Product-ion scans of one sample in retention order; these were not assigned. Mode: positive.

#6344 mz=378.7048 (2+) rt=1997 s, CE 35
226.172 13
263.139 60
264.252 18
305.193 11
312.973 10
321.466 80
356.032 16
370.098 92
370.908 33
476.460 8
494.359 100
495.409 52
513.296 19
514.315 17

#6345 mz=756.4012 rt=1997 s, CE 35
364.325 8
365.280 10
382.426 11
383.335 9
467.353 7
477.365 17
478.329 19
494.386 51
495.379 100
496.393 65
642.454 17
643.550 21
740.474 18
741.401 14

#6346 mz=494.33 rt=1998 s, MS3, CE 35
251.268 3
339.249 11
357.303 4
363.195 14
379.419 7
381.294 13
397.450 3
407.408 9
433.574 3
458.471 3
459.408 3
466.426 19
476.370 100
477.403 26

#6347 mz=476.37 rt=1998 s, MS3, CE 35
252.479 6
321.529 16
322.387 20
331.140 9
339.339 100
361.335 44
363.200 17
364.347 7
414.377 7
440.501 9
448.497 21
449.376 7
458.325 64
459.423 35

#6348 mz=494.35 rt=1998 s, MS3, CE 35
251.140 4
339.275 13
351.403 3
363.226 13
379.362 11
381.343 20
407.320 10
433.432 5
458.238 4
459.198 4
466.303 23
476.429 100
477.398 28

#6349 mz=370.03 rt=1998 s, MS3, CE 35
120.074 9
166.188 7
226.927 6
263.117 100
264.079 11
296.725 15
312.865 25
321.292 96
346.887 30
347.871 6
352.341 7
355.984 37
361.116 96
361.809 12

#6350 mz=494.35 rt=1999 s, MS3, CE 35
251.181 5
322.236 3
339.275 14
357.351 4
363.172 15
379.270 9
381.339 14
397.411 3
407.343 10
449.457 4
459.345 5
466.355 23
476.377 100
477.365 32

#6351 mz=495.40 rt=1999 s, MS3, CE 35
339.273 2
340.390 8
363.116 4
364.332 10
380.457 7
381.249 3
382.265 9
408.480 5
434.496 3
459.249 2
460.499 6
467.474 14
477.383 100
478.429 25

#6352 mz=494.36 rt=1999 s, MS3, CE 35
339.349 17
351.301 3
363.252 19
379.241 7
381.315 18
397.434 4
407.308 11
433.419 3
458.301 5
459.514 7
466.459 32
476.372 100
477.387 38
478.332 3

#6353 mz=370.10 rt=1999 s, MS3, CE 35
209.263 6
234.150 9
263.204 83
264.264 18
296.954 29
313.048 9
321.182 65
322.023 36
326.306 8
338.623 15
347.212 24
352.510 9
356.200 32
361.435 100

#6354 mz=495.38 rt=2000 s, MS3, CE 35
339.212 4
340.379 9
363.184 4
364.318 10
380.361 5
381.283 4
382.399 9
408.425 7
450.322 4
459.457 4
460.379 4
467.447 19
477.379 100
478.384 35

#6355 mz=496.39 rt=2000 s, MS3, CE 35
341.331 6
353.372 4
365.390 3
381.436 4
382.318 6
383.320 19
409.227 5
451.613 4
468.468 16
478.337 100
479.392 26

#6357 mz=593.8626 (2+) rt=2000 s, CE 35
225.075 5
242.062 12
279.153 22
464.603 4
473.484 39
576.611 12
667.531 32
668.587 9
764.620 6
795.552 4
908.588 74
909.624 33
945.562 100
946.572 49

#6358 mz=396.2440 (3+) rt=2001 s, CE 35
225.028 8
242.083 19
279.234 10
336.088 13
375.274 9
381.120 38
384.549 14
464.337 15
473.549 100
503.578 18
528.675 10
537.644 7
667.540 17
764.576 19

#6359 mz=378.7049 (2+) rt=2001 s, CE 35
226.187 14
263.120 75
264.225 34
305.453 21
321.564 100
356.100 18
361.408 14
370.159 97
371.030 61
494.418 99
495.334 85
496.414 16
513.342 33
514.375 20

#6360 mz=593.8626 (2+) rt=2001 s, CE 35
224.976 6
242.058 11
279.095 24
473.565 42
528.777 5
576.664 8
667.516 28
668.459 8
908.643 65
909.630 29
910.765 5
945.615 100
946.665 43
947.700 12

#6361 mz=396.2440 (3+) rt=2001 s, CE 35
225.128 8
242.043 20
279.150 12
336.289 12
381.284 43
384.688 15
464.609 24
473.567 100
474.437 9
503.429 14
528.719 9
667.511 16
764.593 17
765.668 8

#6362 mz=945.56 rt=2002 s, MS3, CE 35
339.254 2
442.317 4
536.453 8
552.553 2
554.219 4
631.521 2
649.530 26
667.519 100
927.657 4

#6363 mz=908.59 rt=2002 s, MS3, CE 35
539.556 4
568.474 2
649.656 12
667.552 100
777.612 4
778.684 2
873.553 5
880.663 6
890.606 25
891.677 7

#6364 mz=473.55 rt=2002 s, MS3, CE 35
226.187 11
279.183 71
280.175 7
369.080 11
373.933 10
382.847 29
392.453 21
416.281 7
421.977 5
425.045 13
442.452 5
451.674 5
455.821 12
464.696 100

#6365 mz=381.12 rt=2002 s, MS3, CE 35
115.148 32
130.118 13
212.984 5
224.957 32
234.200 8
242.128 100
243.476 20
326.968 16
336.445 50
343.561 34
360.366 13
363.786 39
366.344 52
369.303 87

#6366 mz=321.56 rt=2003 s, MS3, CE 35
239.681 2
263.131 5
264.350 7
298.610 6
313.216 100

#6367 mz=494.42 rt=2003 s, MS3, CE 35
339.358 22
363.278 11
379.351 23
381.339 19
382.362 22
407.445 16
408.327 10
433.117 12
450.434 8
459.421 9
466.471 24
476.427 100
477.448 86
478.342 25

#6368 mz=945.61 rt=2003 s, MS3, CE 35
533.516 2
536.632 5
539.428 2
554.406 2
631.541 3
639.592 3
649.646 34
667.547 100
720.641 3
764.457 2
927.628 3

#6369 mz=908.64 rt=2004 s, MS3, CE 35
649.498 10
667.590 100
890.580 26
891.636 3

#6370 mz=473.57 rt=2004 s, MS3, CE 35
226.170 7
279.146 43
280.224 7
369.056 6
382.811 19
383.425 16
392.327 8
393.067 2
424.918 2
439.452 2
442.400 7
455.365 15
464.531 100
465.512 3

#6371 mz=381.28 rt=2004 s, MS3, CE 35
115.245 29
225.088 59
242.078 100
270.539 7
335.855 9
336.620 25
365.935 7
369.772 44
370.656 32

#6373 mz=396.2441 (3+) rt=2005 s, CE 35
225.169 9
242.127 18
279.234 12
336.169 15
351.789 9
381.068 49
384.458 16
464.524 19
473.548 100
503.550 19
528.363 11
529.207 10
667.503 17
764.580 20

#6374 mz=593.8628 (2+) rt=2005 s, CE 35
225.069 4
242.116 6
279.200 24
473.389 27
474.050 9
528.877 6
576.574 9
667.521 25
668.472 6
764.641 5
908.635 57
909.742 23
945.612 100
946.696 38

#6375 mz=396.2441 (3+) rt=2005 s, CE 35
225.045 6
242.093 18
279.172 11
336.152 9
381.175 28
384.739 12
464.610 19
473.623 100
494.635 5
503.577 19
529.129 8
667.523 12
764.624 16
765.667 5

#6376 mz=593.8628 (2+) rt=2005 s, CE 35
242.102 11
279.160 25
473.532 41
576.446 7
577.149 5
667.538 23
668.655 11
720.470 4
764.721 4
908.621 66
909.676 27
945.604 100
946.619 49
947.611 11

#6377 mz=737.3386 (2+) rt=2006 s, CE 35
566.909 39
616.384 9
679.444 37
688.442 5
719.506 9
728.463 100
1300.717 4

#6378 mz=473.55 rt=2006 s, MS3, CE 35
226.192 14
279.229 82
280.214 5
334.282 3
369.009 3
373.879 4
375.016 2
383.027 28
392.226 13
439.416 3
442.317 6
450.885 3
451.733 4
464.538 100

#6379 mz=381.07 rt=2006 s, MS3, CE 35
114.910 19
185.161 10
207.631 8
225.001 36
233.298 14
242.086 100
243.203 8
330.015 22
338.224 15
343.444 18
366.319 13
367.891 6
369.255 44

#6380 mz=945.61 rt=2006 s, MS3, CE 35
455.399 3
536.539 5
554.433 6
570.541 3
598.432 3
631.584 3
649.561 22
667.611 100
764.590 4
927.594 5

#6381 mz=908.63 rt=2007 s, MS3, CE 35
539.504 4
570.452 3
649.573 11
667.581 100
780.492 2
797.106 2
890.073 3
890.684 28
891.777 3

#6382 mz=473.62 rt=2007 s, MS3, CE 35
226.157 8
279.142 58
280.093 11
327.351 3
369.184 5
374.350 6
383.042 21
384.167 4
392.231 12
424.956 8
442.335 9
455.732 5
464.588 100
465.572 3

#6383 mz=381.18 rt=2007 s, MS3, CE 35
207.983 9
225.195 85
242.157 100
261.270 11
366.467 6

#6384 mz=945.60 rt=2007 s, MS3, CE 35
536.466 3
554.597 3
649.614 28
667.484 100
764.535 2
927.482 3

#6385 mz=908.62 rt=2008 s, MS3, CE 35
568.372 2
649.622 16
667.525 100
780.776 5
809.865 4
873.557 3
890.721 27
891.981 5

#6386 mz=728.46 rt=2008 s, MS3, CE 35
509.154 5
517.824 39
554.320 5
558.088 12
566.816 80
567.565 10
616.400 17
670.585 8
679.450 100
680.199 6
683.509 3
688.507 3
705.399 5
719.628 6

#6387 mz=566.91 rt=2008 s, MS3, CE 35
352.117 2
412.258 5
449.317 2
498.541 5
504.029 3
508.779 9
509.465 7
517.948 100
554.260 3
558.139 11

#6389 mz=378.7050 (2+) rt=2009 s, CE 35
226.079 15
263.169 55
305.291 17
312.720 11
321.366 62
356.019 15
361.142 11
370.030 91
370.876 10
476.378 8
494.337 100
495.453 16
513.285 27
609.389 8

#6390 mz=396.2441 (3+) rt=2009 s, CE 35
225.048 9
242.124 18
279.156 11
336.013 10
375.187 6
381.115 28
384.677 18
455.034 8
464.588 19
473.530 100
503.601 17
529.136 8
667.545 15
764.554 15

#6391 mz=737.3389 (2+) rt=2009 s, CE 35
517.881 2
566.889 37
616.383 11
679.450 33
688.452 8
719.501 14
728.441 100
1300.563 6

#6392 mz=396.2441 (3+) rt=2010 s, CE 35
225.051 8
242.060 20
279.197 11
335.985 13
375.307 11
381.127 47
384.867 9
454.986 9
464.611 31
473.559 100
503.621 22
667.614 14
764.553 19
765.615 8

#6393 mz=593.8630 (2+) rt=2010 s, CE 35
225.108 8
242.108 12
279.190 25
473.527 41
528.558 7
576.672 9
667.567 29
668.602 11
908.631 71
909.699 24
910.639 6
945.595 100
946.624 50
947.625 7

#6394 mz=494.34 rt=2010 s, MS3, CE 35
305.555 2
339.290 17
361.323 3
363.243 16
379.347 9
381.407 5
382.605 3
397.285 3
407.265 10
433.532 5
449.420 4
466.408 25
476.332 100
477.399 29

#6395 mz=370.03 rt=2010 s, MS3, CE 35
120.058 7
166.122 8
209.098 9
263.161 94
264.267 13
296.800 13
312.705 16
321.238 69
339.566 11
347.026 36
352.264 7
355.975 56
361.204 100
361.937 10

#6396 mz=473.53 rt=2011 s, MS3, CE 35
226.297 5
279.133 39
280.182 4
382.844 28
383.545 13
392.309 8
424.852 7
442.347 5
450.339 3
455.314 3
464.596 100

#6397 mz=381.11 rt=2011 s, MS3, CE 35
115.018 3
225.120 100
233.032 9
242.040 75
242.924 14
292.192 3
335.736 41
341.293 6
353.249 14
360.498 5
366.363 66
369.566 38
370.286 14
371.415 6

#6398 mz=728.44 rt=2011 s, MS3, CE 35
425.502 3
508.953 4
517.868 28
554.303 2
558.087 9
566.920 95
616.381 10
670.648 10
679.417 100
680.274 3
705.608 3
719.594 7

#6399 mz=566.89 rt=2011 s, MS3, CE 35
412.323 5
503.882 5
508.813 5
509.417 4
517.824 100
518.487 8
544.041 2
554.458 3
558.040 10

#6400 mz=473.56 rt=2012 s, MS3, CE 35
226.134 22
227.461 4
279.112 100
280.192 7
368.848 6
382.916 56
392.195 12
424.765 5
437.407 7
441.900 9
442.519 7
456.654 13
464.347 81
465.005 42

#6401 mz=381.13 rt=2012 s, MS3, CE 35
114.912 4
130.749 16
223.945 7
225.085 55
242.161 100
243.111 15
318.062 20
358.336 34
360.305 4
366.215 71
368.840 12
369.774 92

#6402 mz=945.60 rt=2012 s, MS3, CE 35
536.461 6
539.494 2
554.620 3
568.580 4
570.568 3
639.598 3
649.627 21
667.622 100
927.643 3

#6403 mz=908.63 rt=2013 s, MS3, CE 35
455.359 3
649.489 5
650.555 3
667.565 100
780.546 2
872.958 4
890.603 22
891.635 13

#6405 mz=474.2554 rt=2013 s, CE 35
197.103 7
214.095 11
225.102 3
243.112 35
244.154 3
261.157 39
315.201 3
326.127 8
343.200 100
375.279 6
411.292 12
439.157 41
456.233 84
457.274 61

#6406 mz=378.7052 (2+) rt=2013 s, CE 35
226.183 13
263.133 60
305.257 14
312.882 12
321.331 66
356.035 18
361.129 12
369.738 52
370.375 60
476.368 12
494.383 100
495.311 23
513.325 26
609.377 10

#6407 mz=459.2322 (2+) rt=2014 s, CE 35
148.137 6
261.273 4
371.774 3
372.844 13
385.821 10
390.216 3
441.418 3
450.291 13
528.440 7
657.430 25
752.645 2
770.490 100
771.561 6

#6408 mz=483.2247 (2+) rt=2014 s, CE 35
202.988 21
406.290 29
408.780 10
436.415 14
447.091 12
474.640 37
519.421 10
560.176 36
634.364 30
688.261 15
763.402 100
764.469 17
816.414 50
817.457 10

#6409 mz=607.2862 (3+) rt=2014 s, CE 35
245.043 8
346.281 5
376.170 9
457.101 7
475.186 48
476.314 11
493.784 59
526.791 27
568.798 11
588.321 15
595.556 7
691.221 8
740.064 100
789.543 7

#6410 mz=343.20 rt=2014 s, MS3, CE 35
196.220 3
197.085 7
214.115 57
226.110 4
244.063 27
298.293 2
315.152 12
325.317 11
326.139 100

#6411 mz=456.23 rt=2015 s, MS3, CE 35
197.010 7
214.105 5
307.480 3
325.164 100
326.157 3
340.272 16
357.300 12
385.102 8
411.476 3
421.170 3
438.424 8
439.320 62

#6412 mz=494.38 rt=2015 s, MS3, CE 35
251.166 6
339.307 10
363.251 13
379.286 8
381.320 23
407.332 7
433.465 7
448.513 4
449.414 4
459.474 5
466.479 21
476.371 100
477.428 36
478.329 4

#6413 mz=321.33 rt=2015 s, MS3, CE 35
263.194 16
289.755 3
312.801 100

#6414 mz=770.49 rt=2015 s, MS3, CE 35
528.419 8
639.432 2
640.434 4
641.596 2
657.441 100
726.256 3
742.587 52
752.505 13
753.449 9

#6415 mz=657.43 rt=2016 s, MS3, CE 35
371.238 4
399.022 7
500.314 20
501.340 3
510.367 5
527.764 7
528.458 100
529.519 3
558.438 3
622.518 3
629.474 46
639.650 8
640.374 15
641.583 5

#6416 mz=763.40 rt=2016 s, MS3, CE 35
245.149 2
278.227 4
357.990 7
406.251 4
486.182 5
519.452 34
578.636 5
579.361 4
596.423 16
597.205 2
614.537 35
728.626 3
745.373 100
746.359 3

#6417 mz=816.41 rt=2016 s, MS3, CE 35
243.239 2
429.040 3
485.188 4
542.205 5
560.207 6
596.436 6
667.572 3
798.449 100
799.357 27

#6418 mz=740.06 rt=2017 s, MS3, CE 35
592.452 2
618.087 2
627.127 5
673.396 3
681.941 11
682.611 19
690.911 100
691.533 21
730.985 9

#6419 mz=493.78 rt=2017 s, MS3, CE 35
262.896 3
312.548 5
366.300 4
418.082 3
441.967 12
442.704 4
451.065 47
455.333 49
461.128 100
477.990 11
481.296 14
482.114 16
482.766 5
483.783 7

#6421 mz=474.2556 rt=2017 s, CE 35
197.144 4
214.077 12
243.143 36
244.157 2
261.105 36
325.394 3
326.107 10
343.180 100
375.161 6
411.386 9
439.207 33
456.261 75
457.293 63
465.048 2

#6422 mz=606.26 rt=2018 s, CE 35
217.085 3
231.081 4
245.010 19
346.207 11
358.106 7
376.252 19
439.281 4
447.261 6
457.201 17
475.188 100
552.377 3
560.232 3
570.213 11
588.357 31

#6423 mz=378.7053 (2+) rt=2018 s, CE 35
226.111 15
263.121 57
305.247 11
312.787 10
321.260 53
321.941 8
355.918 12
360.989 12
370.025 88
476.310 10
494.364 100
495.444 20
513.288 26
609.522 7

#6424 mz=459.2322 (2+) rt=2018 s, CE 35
148.039 5
261.148 4
371.792 5
372.838 72
385.690 10
441.680 11
450.344 28
451.384 5
528.475 7
657.434 27
752.512 5
770.495 100
771.471 7
772.512 8

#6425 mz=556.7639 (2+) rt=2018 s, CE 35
433.753 37
439.860 7
448.745 100
449.517 4
457.782 7
466.720 39
529.821 4
534.090 8
538.090 5
538.768 26
673.764 4
765.475 3
788.511 14

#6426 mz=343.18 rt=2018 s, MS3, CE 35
196.077 3
197.124 9
214.090 44
226.154 4
244.125 25
315.094 14
325.290 11
326.214 100

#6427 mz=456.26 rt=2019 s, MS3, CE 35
197.152 12
214.004 22
325.204 100
340.277 19
356.975 10
385.237 10
411.152 3
421.060 4
438.208 10
439.309 67

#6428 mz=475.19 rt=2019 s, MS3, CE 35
213.124 4
227.095 5
231.055 19
245.082 37
328.187 26
346.136 36
411.215 3
412.122 6
413.488 3
414.198 5
421.274 3
439.120 29
447.285 32
457.180 100

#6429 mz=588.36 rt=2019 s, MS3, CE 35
231.100 8
328.227 22
339.978 11
344.216 6
346.203 21
358.160 42
374.205 6
441.372 8
487.373 6
524.162 18
542.188 39
544.332 20
552.276 60
570.236 100

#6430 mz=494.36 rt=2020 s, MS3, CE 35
339.330 11
357.147 3
363.136 10
379.342 7
381.298 14
397.524 3
407.272 12
433.545 4
449.385 7
450.502 3
459.329 5
466.310 20
476.387 100
477.388 32

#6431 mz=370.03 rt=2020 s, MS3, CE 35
226.124 4
227.205 8
263.078 79
296.472 24
312.832 40
321.345 86
340.523 5
347.042 19
347.793 3
352.244 13
355.822 26
356.475 6
361.267 100
361.948 10

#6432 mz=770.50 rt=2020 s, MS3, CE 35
528.397 7
657.357 100
726.651 2
742.470 61
752.554 15
753.599 10

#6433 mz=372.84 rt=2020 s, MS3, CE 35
147.090 10
187.217 3
215.016 5
244.101 6
316.364 7
333.302 4
335.061 5
341.458 2
342.498 4
344.445 3
350.697 7
355.247 54
356.520 3
364.172 100

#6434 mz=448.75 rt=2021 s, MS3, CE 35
243.091 10
261.201 3
374.268 19
383.307 36
430.775 22
439.726 100

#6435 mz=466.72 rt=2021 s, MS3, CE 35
243.150 4
261.169 4
339.789 2
390.043 3
392.195 3
394.505 2
401.128 4
424.862 5
430.580 3
433.775 39
439.780 10
448.828 100
449.783 3
457.635 10

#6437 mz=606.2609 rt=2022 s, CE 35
231.129 4
243.178 2
245.107 19
346.209 13
358.203 6
376.137 21
439.153 4
447.303 6
457.159 17
475.177 100
552.321 3
560.240 3
570.188 12
588.256 32

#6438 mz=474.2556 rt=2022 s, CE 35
197.146 5
214.038 11
243.079 33
261.134 37
326.230 8
343.117 100
375.282 5
411.206 10
439.236 30
456.245 74
457.227 59

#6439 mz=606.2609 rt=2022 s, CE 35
231.053 4
245.021 19
346.178 12
358.166 5
376.169 21
377.201 3
447.223 5
457.174 15
475.186 100
476.206 18
570.185 12
571.333 4
588.231 32
589.350 10

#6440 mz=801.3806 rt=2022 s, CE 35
245.057 5
356.126 5
369.295 7
433.280 42
441.267 7
469.258 9
549.416 10
613.423 13
662.550 28
698.531 9
708.434 6
726.457 85
737.426 100
783.510 11

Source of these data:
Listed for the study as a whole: food metagenome, blank sample
Acquired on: LTQ-FT (Thermo Fisher Scientific)
Run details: organism: food metagenome; food: Cheeses (processed)
Title: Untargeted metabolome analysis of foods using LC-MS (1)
